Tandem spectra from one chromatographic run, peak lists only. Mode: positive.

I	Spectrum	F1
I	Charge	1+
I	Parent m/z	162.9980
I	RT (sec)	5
mass/charge	abundance
55.9349	3.3
56.9653	1.1
80.9451	14.5
84.9598	42.5
90.9480	1.5
98.9555	4.3
102.9702	14.0
105.0336	4.1
105.9346	1.1
113.9639	1.1
115.9701	1.2
116.9661	52.9
117.9663	1.3
117.9795	1.3
119.9751	1.1
120.9808	7.4
123.9456	1.6
134.0124	3.8
135.0078	2.8
138.9861	3.3
139.9821	100.0
140.0298	18.4
140.9821	4.9
143.9967	4.3
//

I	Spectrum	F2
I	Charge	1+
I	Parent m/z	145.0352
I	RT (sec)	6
mass/charge	abundance
56.9652	4.9
62.9295	1.4
84.9598	100.0
85.9634	2.7
97.0076	5.2
102.9702	30.3
116.0020	1.8
118.9674	1.3
120.9808	17.7
121.9662	6.1
122.0192	75.5
134.0125	2.8
135.0076	1.6
138.9916	2.1
140.0295	1.3
//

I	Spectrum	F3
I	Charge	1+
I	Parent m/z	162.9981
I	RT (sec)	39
mass/charge	abundance
55.9350	1.6
56.9653	5.2
70.0653	1.2
80.9452	13.4
84.9599	48.3
90.9479	1.9
97.9913	1.4
98.9557	4.4
102.9702	11.6
104.0309	1.6
105.0335	6.1
105.9350	1.3
113.0359	4.3
113.9636	1.4
115.9702	2.8
116.0018	3.1
116.9662	54.1
116.9974	1.4
117.9663	3.1
117.9799	1.3
120.9809	8.9
134.0124	3.3
135.0081	1.5
138.9859	3.5
139.9822	100.0
140.0298	24.7
140.9832	4.3
143.9971	3.4
//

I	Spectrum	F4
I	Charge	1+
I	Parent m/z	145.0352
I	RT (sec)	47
mass/charge	abundance
56.9653	5.6
72.0811	3.5
84.9598	100.0
85.0285	1.3
85.9632	3.0
86.0965	5.8
97.0077	5.7
99.0442	1.3
102.9703	30.7
120.9809	18.8
121.9662	4.9
122.0193	86.7
134.0125	2.2
135.0075	1.7
138.9912	2.2
145.0350	1.5
//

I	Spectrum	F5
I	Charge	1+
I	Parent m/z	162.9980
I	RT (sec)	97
mass/charge	abundance
55.9350	1.4
56.9652	1.5
80.9452	12.4
84.9598	47.5
98.9556	4.3
102.9703	13.8
105.0333	4.4
115.9701	3.1
116.9661	49.6
120.9807	7.3
134.0126	3.2
135.0078	1.4
138.0344	1.2
138.9862	3.4
139.9822	100.0
140.0298	18.6
140.9821	4.6
143.9966	2.9
//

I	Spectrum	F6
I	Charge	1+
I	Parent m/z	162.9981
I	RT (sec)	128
mass/charge	abundance
56.9653	1.0
80.9451	13.5
84.9598	38.5
98.9553	5.5
102.9703	11.7
105.0336	3.0
115.9704	1.4
116.9662	51.6
120.9810	6.1
134.0122	2.5
138.9861	3.9
139.9822	100.0
140.0298	22.3
140.9821	4.8
143.9971	2.6
//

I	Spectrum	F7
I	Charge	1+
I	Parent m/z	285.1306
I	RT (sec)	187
mass/charge	abundance
56.9653	15.7
57.8883	6.5
64.9259	5.3
81.0700	8.7
84.0807	7.6
86.0963	7.7
95.0859	8.0
107.0860	6.9
126.0911	9.5
153.0545	7.3
174.9823	6.9
175.1138	7.0
220.0987	8.7
285.1305	100.0
//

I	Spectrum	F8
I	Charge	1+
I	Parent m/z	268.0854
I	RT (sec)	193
mass/charge	abundance
53.0393	1.3
56.9655	1.4
69.8869	1.2
99.9909	1.5
107.0854	1.5
133.0649	2.4
147.0798	2.1
171.0328	6.6
173.0948	2.2
185.0958	1.7
189.0441	2.9
207.1015	22.6
208.1057	3.4
209.0489	6.7
227.0590	40.0
245.0696	100.0
246.0733	2.1
263.0798	50.1
268.0862	2.6
//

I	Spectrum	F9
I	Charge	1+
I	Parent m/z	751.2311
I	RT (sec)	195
mass/charge	abundance
59.0287	3.2
80.9335	3.5
83.0852	4.4
129.1020	4.1
154.0139	4.5
174.1179	4.2
180.1015	16.3
211.0297	4.5
291.7240	4.5
297.1236	54.5
464.2179	100.0
465.2228	15.8
514.4897	4.4
589.3001	43.0
626.1386	6.3
627.1483	5.7
//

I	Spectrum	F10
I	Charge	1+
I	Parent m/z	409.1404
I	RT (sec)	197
mass/charge	abundance
70.0654	3.2
86.0966	4.1
110.0713	1.0
126.0914	1.4
131.0856	1.0
148.0732	31.8
180.1018	1.4
183.1128	1.7
184.0732	1.7
202.0838	100.0
203.0870	5.3
327.1676	48.8
328.1715	4.5
//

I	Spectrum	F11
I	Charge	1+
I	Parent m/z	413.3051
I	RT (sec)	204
mass/charge	abundance
67.0546	10.0
70.0655	9.2
81.0701	36.0
83.0856	11.6
95.0854	11.4
105.0701	9.7
107.0855	22.3
109.1013	56.6
119.0857	20.4
143.0859	11.6
145.1011	21.0
155.0859	9.5
157.1012	23.2
159.1167	11.6
171.1167	10.6
182.1176	37.2
195.1170	11.3
197.1319	18.5
209.1336	20.4
211.1488	17.9
223.1490	19.6
250.1713	9.2
251.1788	30.9
279.2103	9.3
307.2013	10.6
377.2841	73.3
395.2944	100.0
413.3077	76.8
//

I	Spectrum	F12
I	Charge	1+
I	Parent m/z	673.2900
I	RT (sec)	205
mass/charge	abundance
70.0653	1.2
83.0856	1.2
164.0708	1.3
180.1018	2.2
213.1234	1.2
271.1428	2.2
285.1596	3.9
303.1701	1.2
325.1541	2.0
343.1654	34.7
344.1732	100.0
345.1764	9.4
383.1269	1.3
397.2142	1.2
468.2481	1.6
469.2566	7.3
470.2623	1.3
548.2064	7.1
673.2902	24.4
//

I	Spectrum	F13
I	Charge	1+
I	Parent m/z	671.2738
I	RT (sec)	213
mass/charge	abundance
55.0548	2.0
70.0655	11.9
84.0808	3.0
86.0967	2.5
126.0908	2.3
213.1233	11.7
309.0855	2.4
353.0798	2.7
379.0959	80.3
380.1016	3.3
546.1903	100.0
547.1940	16.9
564.0474	2.6
671.2737	22.6
//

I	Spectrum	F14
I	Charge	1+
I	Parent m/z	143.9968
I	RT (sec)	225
mass/charge	abundance
56.9653	16.6
60.9581	1.9
62.9292	1.2
70.0129	8.7
79.0181	78.0
81.0145	1.8
84.9598	100.0
88.0232	65.2
90.0196	1.6
91.0275	1.9
97.0078	5.4
97.0285	4.7
98.0601	1.8
98.0965	2.0
102.9702	30.5
116.0020	1.8
120.0236	6.5
120.9809	17.5
121.9662	10.8
122.0192	41.5
134.0125	5.1
138.9913	3.1
143.9972	2.0
//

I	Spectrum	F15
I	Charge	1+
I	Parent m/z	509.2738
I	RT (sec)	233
mass/charge	abundance
83.0857	1.0
108.0807	1.7
126.0915	2.7
144.0808	29.6
145.0847	1.1
150.0910	1.5
168.1019	12.4
171.0912	1.2
180.1018	100.0
181.1052	4.1
200.0707	1.1
217.0973	10.6
293.1856	7.4
305.1853	6.9
367.1653	1.3
//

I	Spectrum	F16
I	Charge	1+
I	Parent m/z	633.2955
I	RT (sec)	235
mass/charge	abundance
71.1025	5.5
140.0684	38.7
167.0737	5.4
180.1026	10.8
290.0574	5.6
383.1285	100.0
401.1392	89.8
436.5098	5.8
506.6954	6.0
508.2133	65.7
509.2159	10.1
584.0637	6.0
633.2960	60.7
//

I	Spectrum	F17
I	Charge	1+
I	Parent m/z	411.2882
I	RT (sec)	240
mass/charge	abundance
69.0705	3.8
81.0699	18.6
85.0647	3.9
93.0697	5.9
95.0856	14.3
105.0699	5.4
107.0856	10.5
109.1011	15.1
119.0852	6.2
121.1013	5.5
125.0961	9.5
131.0858	4.5
145.1010	16.9
157.1014	21.8
159.1169	9.6
161.1331	4.5
177.1270	5.8
180.1018	4.6
183.1158	4.0
197.1333	6.6
209.1335	4.6
211.1479	4.3
213.1646	4.5
251.1791	13.8
253.1928	4.9
297.1840	37.6
393.2790	15.6
411.2866	100.0
//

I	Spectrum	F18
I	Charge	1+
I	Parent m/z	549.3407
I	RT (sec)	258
mass/charge	abundance
126.0914	1.1
227.1545	3.0
241.1704	1.4
257.1651	1.0
271.1436	1.1
285.1599	2.3
299.1747	41.0
300.1824	100.0
301.1872	12.5
424.2594	11.0
425.2668	14.1
426.2728	4.1
549.3417	43.1
//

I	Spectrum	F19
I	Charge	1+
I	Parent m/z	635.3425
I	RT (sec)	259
mass/charge	abundance
66.0629	1.4
66.9276	1.1
84.0811	2.0
89.0591	1.1
140.0680	2.7
148.0732	16.0
186.0656	1.4
202.0834	44.3
203.0889	1.7
204.0628	12.1
206.0782	16.4
221.0788	1.7
327.1682	24.5
331.1626	100.0
332.1674	3.5
390.3018	2.7
498.8582	1.6
635.3446	8.2
//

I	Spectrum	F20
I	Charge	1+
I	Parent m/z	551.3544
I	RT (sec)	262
mass/charge	abundance
55.0547	1.7
66.9021	1.4
81.0701	2.1
83.0855	6.4
100.9155	1.5
109.0727	1.5
122.0965	3.2
126.0911	7.2
133.1010	2.0
136.1120	3.1
148.9425	1.6
159.1157	2.3
166.0859	6.5
180.1012	6.7
288.9117	1.6
300.1827	5.9
301.1906	87.2
302.1924	8.5
303.1689	3.3
372.2904	3.5
388.2836	3.8
390.2961	2.1
426.2754	83.3
427.2759	10.4
439.2825	2.2
534.3412	3.7
551.3589	100.0
//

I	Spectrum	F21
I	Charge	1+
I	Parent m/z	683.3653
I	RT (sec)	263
mass/charge	abundance
83.0857	4.8
126.0916	18.8
134.0964	3.2
140.0681	1.9
166.0863	2.1
168.1021	8.0
176.1069	8.2
178.0861	10.3
194.1177	75.8
195.1212	4.3
204.1019	30.4
220.0971	31.5
222.1111	4.0
248.0910	4.0
266.1021	100.0
267.1051	4.3
275.1278	2.8
293.1864	11.6
303.1697	49.1
319.2017	26.7
320.2045	3.4
329.1852	3.1
345.1817	8.9
363.1208	3.1
391.1855	18.8
414.5098	1.9
467.0479	2.0
505.7758	2.3
//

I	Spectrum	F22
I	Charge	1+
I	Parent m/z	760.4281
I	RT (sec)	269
mass/charge	abundance
164.0704	1.6
180.1023	5.4
331.1652	1.3
343.1655	100.0
344.1695	11.6
355.2458	1.7
427.2429	2.4
468.2502	11.6
760.4273	3.7
//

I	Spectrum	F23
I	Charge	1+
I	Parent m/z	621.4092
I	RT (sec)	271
mass/charge	abundance
72.0809	3.0
84.0810	1.1
96.0807	1.4
108.0809	3.5
140.0682	4.4
150.0913	1.2
161.1320	1.2
168.1019	1.6
186.1120	10.8
196.0972	1.3
204.1228	1.4
214.1071	8.0
231.1340	1.6
232.1182	9.5
355.2642	3.7
372.2417	1.5
372.2898	59.0
373.2932	8.3
390.3003	100.0
391.3037	11.3
396.2878	2.1
409.2735	2.0
426.3025	1.2
486.3201	1.4
513.3672	1.8
531.3775	6.6
603.3998	1.5
621.4138	8.5
//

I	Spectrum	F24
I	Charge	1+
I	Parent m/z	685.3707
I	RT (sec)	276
mass/charge	abundance
337.1771	41.7
338.1807	4.0
353.1723	12.0
354.1760	11.2
355.1881	100.0
355.2436	6.3
356.1917	9.1
378.2050	1.3
//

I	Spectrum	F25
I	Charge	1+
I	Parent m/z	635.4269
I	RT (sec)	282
mass/charge	abundance
86.0961	2.1
108.0808	2.9
133.1012	1.9
140.0678	5.6
148.0733	5.6
182.1175	1.8
200.1276	11.3
202.0839	12.6
210.1117	1.9
218.1386	2.1
228.1228	9.7
246.1337	6.6
313.1512	2.1
315.1654	11.1
327.1682	8.2
355.2645	2.5
372.2898	52.9
373.2907	5.9
390.3002	100.0
391.3028	9.6
396.2914	4.9
480.2503	1.9
486.3197	2.5
527.3861	7.4
545.3949	7.5
617.3240	2.5
617.4145	5.0
635.4269	13.3
//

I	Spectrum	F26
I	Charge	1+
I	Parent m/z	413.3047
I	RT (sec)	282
mass/charge	abundance
69.0703	37.1
81.0699	40.9
83.0856	16.8
93.0698	25.1
95.0855	41.7
105.0700	16.8
107.0855	32.2
109.1011	66.8
119.0853	18.2
121.1010	23.6
123.1166	20.1
131.0854	17.3
133.1011	17.5
135.1166	19.1
145.1010	19.3
147.1169	25.3
149.1326	9.7
157.1012	10.2
159.0808	15.7
159.1169	22.6
161.1324	17.3
163.1481	20.0
185.1322	10.5
201.1278	25.7
285.1846	15.1
313.2163	10.0
395.2963	42.0
413.3088	100.0
//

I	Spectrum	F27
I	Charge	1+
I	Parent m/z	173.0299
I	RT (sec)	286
mass/charge	abundance
67.0545	1.0
90.9031	3.0
97.0077	1.4
99.0033	11.6
122.0192	63.8
125.9610	4.7
130.9664	3.9
131.9302	3.0
131.9747	1.2
132.0034	17.0
148.9771	11.6
149.9405	11.6
150.0142	100.0
173.0293	1.3
//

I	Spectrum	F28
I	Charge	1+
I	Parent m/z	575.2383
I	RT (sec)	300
mass/charge	abundance
82.9720	2.0
83.0855	2.8
88.8605	2.4
140.0680	3.0
166.0856	4.0
205.1202	2.8
280.3116	2.4
312.0865	5.5
323.6810	2.5
330.0978	52.4
450.1553	100.0
451.1577	13.3
575.2379	14.6
//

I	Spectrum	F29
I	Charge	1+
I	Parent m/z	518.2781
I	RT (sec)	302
mass/charge	abundance
73.9175	1.6
81.0700	2.4
84.9598	2.4
95.0852	1.8
107.0855	2.0
159.1168	2.2
163.1117	2.3
219.2293	2.1
220.8514	1.9
276.8608	1.7
395.2272	10.5
413.2360	38.2
414.2382	3.9
431.2467	51.9
432.2500	3.4
449.2574	100.0
450.2609	8.1
467.2675	82.7
468.2711	9.7
477.2504	2.9
495.2647	20.8
//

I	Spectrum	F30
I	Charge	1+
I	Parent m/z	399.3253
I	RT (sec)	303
mass/charge	abundance
69.0702	33.9
81.0700	52.3
83.0859	11.8
95.0855	47.2
105.0700	25.8
107.0855	32.3
109.1011	55.3
111.0439	20.5
119.0857	25.4
121.1011	30.9
131.0856	22.1
133.1012	26.9
135.1167	28.2
145.1013	35.9
147.1170	21.4
157.1014	23.7
159.1171	42.9
161.1325	29.8
171.1167	25.7
173.1328	35.7
187.1476	12.0
199.1485	19.6
213.1641	12.4
255.2109	21.0
257.2255	21.6
363.3059	30.1
381.3156	100.0
399.3288	84.4
//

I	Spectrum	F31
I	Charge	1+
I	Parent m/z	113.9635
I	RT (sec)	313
mass/charge	abundance
60.0450	3.7
60.9581	2.2
62.0241	1.4
68.0500	4.2
70.0292	7.1
71.0294	100.0
71.9407	1.8
72.0811	1.9
72.9374	74.9
79.0542	1.0
80.0346	28.8
81.0144	1.6
90.0007	8.4
90.0197	4.1
90.9477	51.1
91.0010	14.3
96.0080	4.4
96.0808	4.4
99.0061	8.3
99.0250	1.5
100.0057	4.0
100.0243	2.1
108.9584	16.7
109.0107	1.0
113.9637	12.6
//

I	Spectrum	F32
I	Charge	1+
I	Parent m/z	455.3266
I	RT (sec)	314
mass/charge	abundance
69.0703	1.3
81.0700	5.0
83.0854	1.0
93.0697	1.6
95.0853	3.9
107.0854	3.6
109.1012	1.4
119.0854	2.7
121.1012	1.6
123.0918	1.2
123.1169	1.5
126.0219	1.2
135.1171	1.1
147.1169	1.6
149.0957	2.6
173.1323	1.2
253.1953	3.4
393.3261	3.7
413.2664	100.0
414.2697	74.3
415.2726	6.8
419.3038	1.5
437.2589	1.5
437.3160	29.1
438.3208	5.2
455.3256	82.5
//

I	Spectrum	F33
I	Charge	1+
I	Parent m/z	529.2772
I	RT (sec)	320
mass/charge	abundance
54.0687	1.5
74.0964	1.9
81.0697	1.7
82.1119	1.6
107.0852	2.5
109.1014	2.7
140.0686	17.0
182.8874	1.9
237.7357	2.0
255.2111	3.5
333.3391	2.2
345.2397	2.2
402.1712	2.1
407.1674	2.9
409.1823	10.8
411.1980	64.9
412.2012	9.1
429.2090	100.0
430.2115	14.5
446.2127	3.8
447.2179	27.6
452.2235	3.2
465.2279	8.7
470.2342	13.1
488.3180	4.2
511.3395	9.7
//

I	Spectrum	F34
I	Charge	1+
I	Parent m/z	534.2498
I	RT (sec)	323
mass/charge	abundance
81.0700	2.7
93.0701	2.3
109.1007	2.5
140.0685	2.5
185.7743	2.1
223.1288	2.1
393.1739	13.9
394.1785	2.7
407.1679	3.0
409.1835	13.4
411.1983	95.3
412.2011	14.9
429.2088	100.0
430.2126	10.3
443.1860	2.7
446.2061	8.9
447.2185	42.8
449.1993	18.0
450.2026	14.2
451.2056	2.6
465.2561	3.6
493.2259	19.2
//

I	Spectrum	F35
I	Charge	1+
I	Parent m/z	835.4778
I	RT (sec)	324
mass/charge	abundance
105.0696	2.5
139.9844	2.7
239.2941	2.6
285.1852	3.5
309.2558	3.4
355.1725	16.1
355.2633	3.7
359.1308	11.0
371.1670	13.9
377.1398	4.2
381.1865	2.6
385.1455	5.7
387.1606	12.0
389.1768	3.2
409.1808	17.4
413.2655	4.5
415.1926	5.3
427.1920	20.8
444.2055	3.8
444.2736	5.0
445.2037	100.0
446.2074	10.4
463.2144	23.4
835.4802	44.5
//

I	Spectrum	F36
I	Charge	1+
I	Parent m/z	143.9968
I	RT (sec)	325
mass/charge	abundance
56.9652	13.6
60.9581	1.1
62.9294	6.2
70.0128	10.4
79.0180	100.0
81.0143	3.1
84.9598	28.8
88.0232	78.0
89.0212	1.4
90.0196	1.4
91.0281	1.7
97.0284	4.3
98.0602	1.0
102.9702	8.8
103.9555	3.1
116.9718	1.3
120.0236	1.2
120.9807	4.7
121.9661	42.4
122.0192	13.7
134.0123	1.4
//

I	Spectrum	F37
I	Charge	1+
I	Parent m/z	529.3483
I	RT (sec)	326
mass/charge	abundance
66.8854	4.1
140.0682	100.0
203.8335	3.9
219.0975	5.4
411.1988	9.0
429.2086	53.6
447.2184	26.7
511.3401	7.8
//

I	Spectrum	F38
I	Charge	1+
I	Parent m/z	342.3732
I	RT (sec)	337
mass/charge	abundance
63.9383	2.5
95.0854	4.4
105.0334	14.1
163.0753	23.2
201.1070	3.8
225.9924	3.5
231.9906	3.8
292.9634	4.5
342.3733	100.0
//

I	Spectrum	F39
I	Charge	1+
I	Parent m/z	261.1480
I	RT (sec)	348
mass/charge	abundance
55.0551	6.4
56.0031	3.4
59.9748	3.9
71.9828	4.2
84.9597	5.3
90.9766	5.6
99.0440	26.0
101.0600	8.5
119.0853	8.7
133.1014	9.6
135.0810	5.2
147.0804	34.9
149.0964	6.5
163.0760	5.8
173.0961	5.1
173.1334	7.0
183.1162	5.4
187.1113	6.9
199.1110	27.8
201.1279	11.3
215.1424	35.5
225.1283	11.5
243.1381	100.0
261.1510	75.8
//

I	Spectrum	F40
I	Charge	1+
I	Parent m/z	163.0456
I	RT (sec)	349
mass/charge	abundance
72.9375	3.2
84.9598	25.1
90.9477	2.9
100.0240	10.7
102.9705	5.9
105.0336	20.2
113.9636	21.7
116.9662	15.7
118.0345	3.5
122.0194	6.0
131.9746	11.0
138.0344	5.0
139.9820	24.7
140.0299	100.0
140.9721	2.9
163.0459	55.8
//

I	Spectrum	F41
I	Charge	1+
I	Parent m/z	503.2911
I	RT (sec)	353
mass/charge	abundance
56.0500	4.2
69.0702	2.4
104.0528	8.1
104.1070	18.0
324.2279	12.7
361.2747	2.3
369.2537	3.2
395.2669	4.9
421.2842	1.1
439.2933	100.0
440.2972	11.4
467.3303	2.3
485.3431	9.4
488.2656	1.0
503.2912	74.7
//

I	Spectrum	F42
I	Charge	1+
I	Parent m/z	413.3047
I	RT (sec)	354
mass/charge	abundance
69.0702	13.8
81.0701	15.8
83.0855	30.5
93.0697	10.1
95.0854	48.9
107.0857	26.9
109.1012	29.6
121.1014	23.0
123.1168	8.6
133.1010	16.6
145.1022	21.4
147.1165	14.7
149.1329	10.1
157.1003	8.5
159.1163	11.8
171.1166	8.1
173.1318	10.0
185.1335	11.6
201.1643	9.3
203.1803	9.4
209.1317	8.9
223.1470	26.8
229.1577	7.8
255.2104	15.7
287.2006	7.6
377.2852	8.3
395.2942	38.1
413.3076	100.0
//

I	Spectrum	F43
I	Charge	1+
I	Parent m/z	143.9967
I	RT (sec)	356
mass/charge	abundance
56.9653	14.7
60.9580	1.2
62.9295	4.3
70.0128	12.5
79.0180	100.0
80.0160	2.0
81.0144	2.5
84.9598	18.5
85.0180	1.0
85.0397	1.1
88.0232	80.7
90.0197	1.7
91.0276	1.8
97.0284	4.5
100.0327	1.1
102.9701	4.9
103.9555	1.9
120.9807	2.7
121.9661	28.3
122.0192	8.8
134.0123	1.4
//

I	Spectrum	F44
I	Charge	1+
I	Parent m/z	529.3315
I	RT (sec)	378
mass/charge	abundance
57.9515	3.9
59.9425	3.7
70.0655	6.9
76.0603	5.2
285.1581	4.6
312.3038	5.2
330.2144	4.5
369.6962	4.5
377.2118	19.1
507.2598	4.7
517.1434	4.9
529.3333	100.0
//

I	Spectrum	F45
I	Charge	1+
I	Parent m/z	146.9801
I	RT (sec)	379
mass/charge	abundance
64.9276	19.9
83.0130	2.7
84.9598	1.1
92.0182	1.5
105.9539	7.7
121.9663	2.8
122.9695	1.3
123.9644	100.0
124.0149	19.7
142.0258	4.1
146.9799	6.5
//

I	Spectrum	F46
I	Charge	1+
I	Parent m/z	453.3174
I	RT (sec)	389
mass/charge	abundance
95.0856	12.1
115.0364	16.2
162.0094	6.1
232.0431	6.1
276.2028	8.4
357.2788	33.9
358.2822	11.7
369.0190	7.9
453.3224	100.0
//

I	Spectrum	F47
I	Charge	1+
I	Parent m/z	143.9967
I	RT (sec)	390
mass/charge	abundance
56.9652	14.8
60.9581	1.2
62.9294	5.6
70.0128	12.1
79.0180	100.0
80.0162	1.8
81.0145	2.2
84.9598	15.7
85.0397	1.2
88.0232	77.7
90.0195	1.4
91.0276	1.2
97.0284	4.0
102.9703	4.6
103.9554	2.0
116.9720	1.6
120.9808	2.6
121.9661	31.5
122.0192	4.1
//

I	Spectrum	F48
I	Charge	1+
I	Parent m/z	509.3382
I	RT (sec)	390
mass/charge	abundance
65.0898	2.0
75.0267	2.6
81.0700	2.3
95.0850	2.7
104.1069	3.0
120.0803	2.5
125.8748	2.6
152.0742	3.0
333.2498	5.4
387.2977	9.7
421.0043	2.5
445.2788	3.2
445.3400	100.0
446.3401	8.9
509.3383	60.3
//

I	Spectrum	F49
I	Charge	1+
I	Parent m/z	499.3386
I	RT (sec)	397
mass/charge	abundance
103.9531	7.4
293.6895	7.2
434.3421	7.9
462.2577	7.1
499.3389	100.0
//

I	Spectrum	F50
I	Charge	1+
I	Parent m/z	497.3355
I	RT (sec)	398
mass/charge	abundance
321.2511	6.5
363.2626	1.4
375.2979	8.3
376.3026	1.4
389.3153	2.7
415.3268	1.4
433.3401	100.0
434.3438	13.6
497.3390	52.4
//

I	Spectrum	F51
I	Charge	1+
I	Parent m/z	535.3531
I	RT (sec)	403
mass/charge	abundance
73.9922	1.7
74.9925	1.6
97.1011	1.7
163.0235	1.8
314.3765	2.3
413.3126	8.1
453.3412	2.1
469.0655	2.2
471.3557	100.0
472.3629	13.7
535.3536	45.8
//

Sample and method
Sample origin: Rattus norvegicus
Acquired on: maXis
Preparation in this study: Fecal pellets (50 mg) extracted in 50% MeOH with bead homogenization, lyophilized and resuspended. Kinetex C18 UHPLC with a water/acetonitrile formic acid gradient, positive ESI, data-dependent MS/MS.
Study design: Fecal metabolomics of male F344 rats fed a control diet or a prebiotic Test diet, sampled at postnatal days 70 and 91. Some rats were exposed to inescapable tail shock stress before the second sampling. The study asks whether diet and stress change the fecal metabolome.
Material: feces
Method: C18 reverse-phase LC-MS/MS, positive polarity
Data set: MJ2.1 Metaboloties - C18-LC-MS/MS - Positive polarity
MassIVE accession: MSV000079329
